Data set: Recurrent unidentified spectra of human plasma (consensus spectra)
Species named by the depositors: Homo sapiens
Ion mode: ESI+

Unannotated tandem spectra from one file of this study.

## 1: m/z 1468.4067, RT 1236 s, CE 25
70.065 52; 72.081 44; 84.045 67; 84.081 39; 86.097 43; 101.071 77; 120.081 62; 129.103 169; 130.050 44; 136.076 63; 141.103 33; 147.077 125; 169.097 104; 230.114 88; 248.124 431; 249.128 38; 252.135 28; 270.145 194; 311.172 53; 381.176 32; 398.203 184; 399.207 30; 416.214 1000; 417.217 215; 418.221 38; 422.204 62; 440.214 189; 441.217 39

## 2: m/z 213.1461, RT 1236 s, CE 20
57.069 16; 84.959 32; 86.059 26; 88.952 25; 89.059 32; 95.085 20; 121.101 17; 125.986 16; 131.929 40; 133.085 17; 135.116 20; 143.997 30; 148.943 18; 148.977 24; 149.940 139; 149.961 24; 153.127 17; 157.101 19; 166.988 56; 167.951 16; 167.971 19; 171.117 20; 172.977 29; 173.001 39; 190.987 21; 195.123 18; 195.138 24; 213.146 1000

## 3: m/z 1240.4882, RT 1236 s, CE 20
70.066 96; 72.081 31; 84.045 28; 86.097 54; 101.071 43; 120.081 45; 129.103 45; 136.076 43; 141.103 82; 169.098 241; 191.103 41; 230.114 23; 270.145 173; 271.149 21; 288.156 1000; 289.159 133; 311.172 23; 398.203 34; 400.220 23; 416.214 63; 440.214 69

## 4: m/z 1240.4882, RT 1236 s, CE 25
70.065 344; 72.081 188; 84.045 134; 84.081 63; 86.097 205; 101.071 161; 120.081 342; 129.102 236; 136.076 302; 141.066 47; 141.102 236; 169.097 496; 173.092 85; 191.103 83; 201.124 48; 216.098 64; 219.150 50; 230.113 55; 234.124 58; 269.124 54; 270.145 261; 288.155 1000; 289.159 127; 311.171 61; 398.203 60; 416.214 80; 422.204 73; 440.214 189

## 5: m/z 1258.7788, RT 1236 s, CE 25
70.066 128; 72.081 181; 74.061 48; 84.045 185; 84.081 63; 86.097 188; 101.071 152; 120.081 312; 129.103 245; 130.050 182; 136.076 260; 141.103 82; 147.077 389; 169.098 181; 216.098 66; 219.150 51; 230.114 171; 231.098 66; 248.124 761; 249.128 74; 252.135 50; 270.145 302; 311.172 64; 398.203 221; 416.214 1000; 417.218 200; 422.204 65; 440.215 174

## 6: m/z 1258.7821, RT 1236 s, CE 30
70.066 359; 72.082 521; 74.061 122; 84.046 473; 84.082 288; 86.098 442; 101.072 376; 120.082 847; 129.103 724; 130.051 313; 136.077 712; 141.103 198; 147.077 577; 169.098 380; 201.124 142; 212.104 121; 216.099 224; 219.150 115; 230.114 312; 231.099 128; 248.125 1000; 270.146 452; 283.145 146; 398.204 297; 416.215 978; 417.219 196; 422.204 139; 440.215 298

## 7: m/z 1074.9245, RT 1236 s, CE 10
70.066 41; 187.108 1000; 188.112 86; 315.167 27; 473.236 34

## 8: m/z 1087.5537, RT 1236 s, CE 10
70.066 43; 86.097 22; 120.066 135; 141.103 22; 169.098 78; 270.145 98; 288.156 1000; 289.159 134; 398.204 27; 416.214 60; 455.225 21; 574.284 38

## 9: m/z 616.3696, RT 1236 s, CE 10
299.137 30; 300.141 7; 318.119 8; 422.235 8; 422.326 11; 598.311 7; 599.249 20; 600.256 6; 608.259 7; 616.369 1000

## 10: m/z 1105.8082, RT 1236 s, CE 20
70.065 208; 72.080 199; 74.060 44; 84.044 61; 86.096 292; 101.071 83; 102.054 40; 120.065 100; 120.080 381; 129.102 70; 136.075 311; 141.102 110; 147.076 45; 169.097 306; 173.092 38; 191.102 48; 229.118 38; 230.113 44; 234.123 32; 248.124 40; 269.124 34; 270.145 215; 288.155 1000; 289.159 130; 398.203 47; 400.219 32; 416.214 86; 440.214 70

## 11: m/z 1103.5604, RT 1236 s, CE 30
70.066 220; 72.081 519; 74.061 86; 84.045 348; 84.081 171; 86.097 456; 91.055 72; 101.071 215; 102.055 69; 120.081 1000; 121.085 82; 129.103 343; 130.050 264; 136.076 704; 141.103 91; 147.077 330; 169.098 143; 173.129 90; 201.124 78; 216.099 115; 219.150 67; 230.114 112; 234.124 66; 248.125 308; 270.146 123; 398.204 89; 416.215 212; 440.215 71

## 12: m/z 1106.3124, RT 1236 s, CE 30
70.065 518; 72.081 518; 74.060 78; 84.044 252; 84.081 170; 86.096 523; 91.054 75; 101.071 243; 102.055 86; 120.081 1000; 121.084 82; 129.102 396; 136.076 719; 141.102 243; 169.097 381; 173.092 94; 173.128 91; 191.103 71; 201.123 98; 216.098 148; 219.149 76; 229.118 73; 230.113 67; 234.124 75; 270.145 195; 283.144 76; 288.155 430; 440.215 112

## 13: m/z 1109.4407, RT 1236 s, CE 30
70.065 212; 72.080 491; 74.060 74; 84.044 324; 84.081 184; 86.096 493; 101.071 219; 102.055 80; 120.080 1000; 121.084 90; 129.102 393; 130.050 277; 136.075 752; 141.102 97; 147.076 353; 169.097 179; 173.128 95; 201.123 103; 216.098 141; 219.149 69; 230.113 146; 234.124 89; 248.124 397; 270.145 170; 283.144 89; 398.203 127; 416.214 333; 440.214 113

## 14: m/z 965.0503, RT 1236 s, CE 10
70.065 27; 74.060 26; 86.096 57; 120.065 246; 169.097 51; 270.145 80; 288.155 1000; 289.159 138; 398.203 32; 416.214 95; 455.225 37; 517.261 53; 556.273 29; 574.283 124; 575.286 35; 963.379 22

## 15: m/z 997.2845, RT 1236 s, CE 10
70.064 32; 72.080 32; 74.059 22; 84.044 26; 86.096 151; 101.070 27; 120.080 29; 130.049 163; 147.076 1000; 148.079 54; 169.096 24; 204.086 28; 230.113 31; 248.124 487; 249.127 44; 270.144 108; 398.203 86; 416.214 938; 417.216 180; 418.219 28; 544.272 37; 702.342 35; 995.615 21

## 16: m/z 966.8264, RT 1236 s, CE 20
70.065 306; 72.081 544; 74.060 66; 84.045 153; 86.096 601; 101.071 144; 102.055 108; 120.066 126; 120.081 794; 121.084 59; 129.102 106; 136.076 597; 141.102 142; 169.097 297; 173.092 60; 173.128 56; 191.103 59; 201.123 73; 216.098 95; 229.118 80; 234.124 71; 269.125 53; 270.145 313; 288.155 1000; 289.159 126; 398.204 58; 416.214 63; 440.214 138

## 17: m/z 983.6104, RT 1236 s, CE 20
70.065 278; 72.081 685; 74.060 67; 84.044 166; 86.096 729; 101.071 140; 102.055 107; 120.065 144; 120.081 1000; 121.084 72; 129.102 138; 136.075 736; 137.079 61; 141.102 113; 147.076 62; 169.097 284; 173.128 67; 201.123 80; 216.098 98; 229.118 66; 230.113 60; 234.123 88; 262.118 71; 270.145 297; 288.155 904; 289.159 129; 416.214 106; 440.213 113

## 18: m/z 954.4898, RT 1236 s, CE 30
60.044 56; 70.065 573; 72.080 567; 74.060 63; 84.044 305; 84.080 177; 86.096 540; 101.070 224; 102.054 93; 105.065 77; 120.080 1000; 121.084 84; 129.102 363; 136.075 634; 137.079 56; 141.065 68; 173.128 119; 187.107 904; 188.111 67; 201.123 109; 212.103 60; 216.097 192; 223.107 57; 229.118 66; 234.124 74; 276.134 65; 283.144 90; 440.214 73

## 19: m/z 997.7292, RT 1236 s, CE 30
70.065 176; 72.081 558; 84.045 300; 84.081 115; 86.096 511; 101.071 182; 102.055 87; 105.066 69; 120.081 1000; 121.084 78; 129.102 271; 130.050 217; 136.076 696; 141.102 82; 147.076 290; 169.097 130; 173.128 116; 201.123 118; 216.098 182; 219.149 69; 230.113 101; 234.124 83; 248.124 300; 270.145 130; 283.144 103; 398.203 127; 416.214 265; 440.214 93

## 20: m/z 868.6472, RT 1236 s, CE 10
70.065 77; 72.081 54; 74.060 60; 86.097 314; 102.055 64; 120.066 760; 136.076 45; 169.097 66; 270.145 114; 288.155 1000; 289.159 138; 398.203 69; 416.214 144; 455.225 122; 517.261 126; 556.273 123; 574.283 426; 575.286 117; 857.135 68; 857.237 65; 857.338 63; 857.436 54; 863.994 47; 865.539 69; 865.640 67; 866.942 75; 867.040 169; 867.142 380

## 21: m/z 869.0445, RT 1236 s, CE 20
70.065 293; 72.081 683; 74.060 108; 84.044 180; 86.096 788; 101.071 126; 102.055 210; 120.065 207; 120.081 1000; 121.084 81; 129.102 101; 136.076 802; 137.079 59; 141.102 71; 169.097 152; 173.128 48; 201.123 80; 216.098 90; 229.118 80; 270.145 219; 288.155 617; 289.159 79; 440.214 105; 556.272 65; 585.252 83; 594.257 79; 594.759 50; 643.792 55

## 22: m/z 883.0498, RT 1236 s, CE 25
55.055 64; 70.065 147; 72.081 678; 74.060 73; 84.045 272; 84.081 66; 86.097 642; 101.071 145; 102.055 127; 105.066 67; 120.081 1000; 121.084 88; 129.102 161; 130.050 232; 136.076 647; 147.077 292; 169.097 70; 173.129 99; 201.124 100; 216.098 175; 230.113 91; 234.124 67; 248.124 274; 270.145 91; 283.145 60; 398.203 112; 416.214 240; 440.215 74

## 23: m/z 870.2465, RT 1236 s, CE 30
55.055 63; 60.045 61; 70.066 317; 72.081 608; 74.061 86; 84.045 261; 84.081 122; 86.097 514; 91.055 51; 101.072 173; 102.055 123; 105.066 77; 120.081 1000; 121.085 89; 129.103 238; 136.076 627; 137.079 51; 141.103 100; 169.098 145; 173.093 59; 173.129 114; 201.124 96; 216.098 165; 234.124 65; 270.145 141; 283.145 75; 288.156 208; 440.215 57

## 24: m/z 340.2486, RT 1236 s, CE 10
147.116 5; 159.116 8; 161.131 6; 199.147 6; 211.147 7; 276.954 20; 280.174 20; 281.175 5; 283.168 67; 284.172 23; 294.965 9; 298.877 28; 299.112 9; 316.887 5; 317.126 5; 321.258 50; 322.261 19; 323.100 5; 323.202 9; 340.250 1000

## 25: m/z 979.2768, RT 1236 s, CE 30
70.065 184; 72.081 599; 74.060 80; 84.044 291; 84.081 140; 86.096 547; 101.071 191; 102.055 95; 105.066 65; 120.081 1000; 121.084 81; 129.102 289; 130.050 221; 136.076 692; 141.102 62; 147.076 283; 169.097 108; 173.128 105; 201.123 95; 216.098 174; 230.113 107; 234.124 71; 248.124 280; 270.145 114; 283.144 82; 398.203 108; 416.214 247; 440.214 87

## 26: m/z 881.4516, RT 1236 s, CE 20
70.064 134; 72.080 754; 74.059 91; 84.044 205; 86.096 886; 101.070 122; 102.054 194; 120.080 1000; 121.083 83; 129.101 99; 130.049 265; 136.075 725; 137.078 61; 147.076 583; 169.096 57; 173.128 54; 201.123 81; 216.097 104; 229.117 91; 230.112 89; 234.123 52; 248.123 442; 270.144 110; 398.203 139; 416.213 500; 417.217 101; 440.213 95; 594.257 62

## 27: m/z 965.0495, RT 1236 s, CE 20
70.065 264; 72.080 475; 74.060 79; 84.044 125; 86.096 625; 101.071 134; 102.055 106; 120.065 162; 120.080 719; 121.084 57; 129.102 101; 136.075 548; 137.079 45; 141.102 120; 169.097 301; 173.092 43; 191.102 53; 201.123 63; 216.098 60; 229.118 64; 230.113 56; 234.123 53; 269.124 46; 270.145 266; 288.155 1000; 289.159 134; 416.214 47; 440.214 84

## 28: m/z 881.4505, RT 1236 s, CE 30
55.053 62; 60.043 62; 70.064 177; 72.080 693; 74.059 81; 84.044 296; 84.080 121; 86.095 615; 101.070 182; 102.054 133; 105.065 78; 120.080 1000; 121.083 85; 129.101 253; 130.049 212; 136.075 637; 147.076 271; 169.096 78; 173.128 102; 201.123 93; 216.097 172; 230.113 83; 248.123 206; 270.144 81; 283.143 68; 398.203 86; 416.214 178; 440.214 72

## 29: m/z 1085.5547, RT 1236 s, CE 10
120.065 165; 169.097 51; 270.145 65; 288.155 1000; 289.159 133; 398.203 20; 416.214 71; 517.261 31; 574.283 70

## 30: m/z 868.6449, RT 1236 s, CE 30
55.054 54; 60.044 61; 70.065 343; 72.080 624; 74.060 93; 84.044 264; 84.080 140; 86.096 539; 87.055 51; 101.071 179; 102.055 133; 105.066 70; 120.080 1000; 121.084 84; 129.102 288; 136.075 645; 137.079 52; 141.102 97; 169.097 129; 173.092 57; 173.128 104; 201.123 95; 216.098 160; 234.124 58; 270.145 135; 283.144 68; 288.155 189; 440.214 67

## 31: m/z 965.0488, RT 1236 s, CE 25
70.064 349; 72.080 621; 74.059 80; 84.044 212; 84.080 73; 86.096 617; 101.070 188; 102.054 116; 120.080 1000; 121.083 84; 129.102 198; 136.075 708; 137.078 58; 141.102 161; 169.097 301; 173.092 63; 173.128 83; 191.102 57; 201.123 92; 216.097 153; 219.149 62; 229.118 70; 234.123 76; 270.144 215; 283.144 58; 288.155 578; 289.158 77; 440.214 102

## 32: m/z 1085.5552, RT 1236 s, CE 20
70.065 258; 72.080 242; 74.060 46; 84.044 77; 86.096 333; 101.071 96; 102.055 49; 120.065 112; 120.080 464; 121.084 35; 129.102 89; 136.075 376; 141.066 33; 141.102 138; 169.097 339; 173.092 44; 191.102 55; 219.149 35; 229.118 43; 230.113 43; 234.124 39; 269.124 39; 270.145 233; 288.155 1000; 289.159 128; 398.203 39; 416.214 52; 440.214 75

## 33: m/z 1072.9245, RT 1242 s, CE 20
70.065 169; 72.080 92; 84.044 40; 86.096 138; 101.071 57; 120.080 167; 129.102 33; 136.075 129; 187.107 1000; 188.111 83; 230.113 22; 269.124 23; 287.135 22; 297.155 21; 315.166 22; 400.219 20; 440.214 29

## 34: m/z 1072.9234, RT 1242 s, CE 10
70.065 35; 187.107 1000; 188.111 79; 315.166 27; 473.235 38

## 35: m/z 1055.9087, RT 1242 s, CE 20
70.065 61; 86.097 1000; 87.100 43; 120.081 92; 129.103 42; 147.077 118; 169.134 286; 197.129 76; 248.124 199; 254.150 32; 282.145 49; 310.213 89; 362.167 85; 367.234 280; 368.237 49; 395.229 231; 396.232 41; 439.255 92; 492.282 46; 498.280 32; 563.356 46; 591.351 96; 603.346 33; 924.501 85; 924.834 131; 925.169 98; 925.502 42; 1055.907 59

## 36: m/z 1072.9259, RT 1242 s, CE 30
70.065 622; 72.080 413; 74.060 50; 84.044 229; 84.080 135; 86.096 415; 91.054 53; 101.071 205; 102.054 59; 120.080 766; 121.084 64; 129.102 294; 136.075 524; 141.066 64; 173.128 73; 187.107 1000; 188.111 80; 201.123 72; 209.092 47; 216.098 114; 219.149 56; 223.107 51; 229.118 52; 230.113 47; 234.123 58; 283.144 55; 297.156 47; 440.214 83

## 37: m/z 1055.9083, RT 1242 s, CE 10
86.097 9; 1055.907 1000

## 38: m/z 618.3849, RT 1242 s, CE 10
612.651 6; 618.384 1000

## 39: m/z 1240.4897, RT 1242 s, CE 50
56.050 108; 70.066 875; 72.082 407; 74.061 85; 84.045 367; 84.082 1000; 86.097 365; 91.055 149; 101.072 170; 102.056 107; 103.055 81; 120.082 785; 121.085 75; 129.103 978; 136.077 506; 141.103 205; 169.098 140; 173.129 137; 183.150 99; 195.114 74; 201.124 119; 211.145 85; 216.099 90; 223.109 133; 227.103 125; 240.135 113; 251.103 83; 283.144 103

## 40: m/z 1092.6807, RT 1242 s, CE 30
70.065 457; 72.081 515; 74.060 81; 84.045 272; 84.081 167; 86.097 541; 91.054 78; 101.071 234; 102.055 83; 120.081 1000; 121.084 86; 129.102 352; 130.050 81; 136.076 713; 141.102 195; 147.077 80; 169.097 323; 173.129 81; 201.124 95; 216.098 138; 219.149 74; 230.113 81; 234.124 76; 248.125 74; 270.145 188; 288.156 307; 416.214 75; 440.214 106

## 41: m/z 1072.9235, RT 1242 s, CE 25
70.065 320; 72.081 208; 74.060 23; 84.044 90; 84.081 28; 86.096 256; 101.071 104; 102.055 30; 120.081 377; 121.084 32; 129.102 88; 136.076 281; 137.079 22; 141.066 34; 159.076 20; 187.108 1000; 188.111 83; 201.123 26; 209.092 23; 216.098 33; 219.149 24; 229.118 28; 230.113 28; 234.124 30; 269.124 28; 287.135 20; 297.156 29; 440.214 53

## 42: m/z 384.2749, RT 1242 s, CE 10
383.295 10; 383.331 93; 384.170 98; 384.274 1000

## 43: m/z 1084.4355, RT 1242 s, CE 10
86.097 25; 130.050 124; 147.077 889; 148.080 45; 248.124 390; 249.128 39; 270.145 53; 288.156 51; 398.203 58; 416.214 1000; 417.217 198; 418.220 29; 544.273 37; 702.342 31

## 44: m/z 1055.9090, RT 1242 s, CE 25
70.060 68; 86.091 1000; 87.095 42; 120.076 72; 129.098 33; 130.045 22; 147.072 89; 169.129 289; 170.133 23; 197.124 82; 248.120 112; 254.146 27; 282.141 43; 310.209 67; 362.164 29; 367.231 152; 368.234 26; 395.226 146; 396.229 27; 439.252 62; 492.279 37; 498.277 22; 562.799 22; 563.353 31; 591.348 49

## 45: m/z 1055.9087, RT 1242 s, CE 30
70.060 121; 72.076 21; 84.076 39; 86.092 1000; 87.095 44; 120.076 80; 129.098 80; 130.046 29; 147.072 70; 169.129 297; 170.133 23; 197.124 109; 243.130 23; 248.120 54; 254.146 25; 282.141 22; 310.209 49; 367.231 70; 395.226 79; 439.253 33

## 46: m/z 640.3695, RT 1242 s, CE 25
70.063 161; 72.078 140; 84.042 40; 84.078 357; 85.026 85; 86.094 197; 101.068 48; 102.052 53; 110.068 47; 120.078 131; 129.100 412; 136.073 200; 184.071 117; 186.121 46; 187.088 60; 213.085 57; 217.079 39; 277.116 49; 283.143 41; 311.169 60; 312.154 49; 406.106 92; 422.202 82; 440.213 222; 464.336 1000; 465.340 106; 511.232 41; 640.367 696

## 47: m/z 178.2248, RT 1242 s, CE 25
55.934 237; 68.049 29; 69.070 27; 81.070 48; 82.065 64; 91.054 38; 93.070 47; 95.085 49; 96.961 35; 105.070 61; 107.085 43; 114.971 1000; 119.086 136; 121.101 48; 123.055 40; 127.980 105; 132.081 30; 132.959 50; 133.101 54; 136.076 31; 137.071 27; 137.096 44; 137.987 126; 145.990 87; 150.091 39; 151.087 35; 151.123 35; 155.975 93

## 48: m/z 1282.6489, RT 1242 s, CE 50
56.050 106; 70.066 714; 72.081 400; 74.061 122; 84.045 495; 84.081 1000; 86.097 368; 91.055 114; 101.072 179; 102.056 99; 120.081 754; 129.103 903; 130.051 211; 136.076 533; 141.103 172; 147.077 180; 169.098 185; 173.129 173; 183.150 100; 201.124 132; 216.098 97; 223.108 123; 227.103 111; 229.118 86; 230.114 87; 240.135 92; 248.125 126; 283.144 89

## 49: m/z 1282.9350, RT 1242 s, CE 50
56.050 123; 70.066 691; 72.082 397; 74.061 117; 84.045 491; 84.081 1000; 86.097 357; 91.055 125; 101.072 159; 102.056 96; 120.081 826; 121.085 82; 129.103 852; 130.051 193; 136.076 463; 141.103 175; 147.077 172; 167.082 88; 169.098 168; 173.129 112; 183.150 97; 201.124 117; 216.099 90; 223.109 127; 227.104 91; 240.135 108; 248.125 97; 283.144 97

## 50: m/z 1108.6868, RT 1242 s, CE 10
130.050 93; 147.076 868; 148.080 45; 248.124 303; 249.128 30; 270.145 29; 398.203 39; 416.214 1000; 417.217 199; 418.219 29; 544.273 57; 645.320 26; 702.342 64

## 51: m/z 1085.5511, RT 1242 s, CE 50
56.049 105; 70.065 819; 72.081 468; 74.060 88; 84.044 416; 84.081 961; 86.096 388; 91.054 193; 101.071 162; 102.055 107; 103.054 112; 119.049 80; 120.081 1000; 129.102 887; 136.076 612; 141.102 200; 169.097 125; 173.128 143; 183.149 102; 195.113 77; 199.108 87; 201.123 129; 211.144 81; 216.098 92; 223.108 132; 227.103 116; 240.134 103; 283.144 100
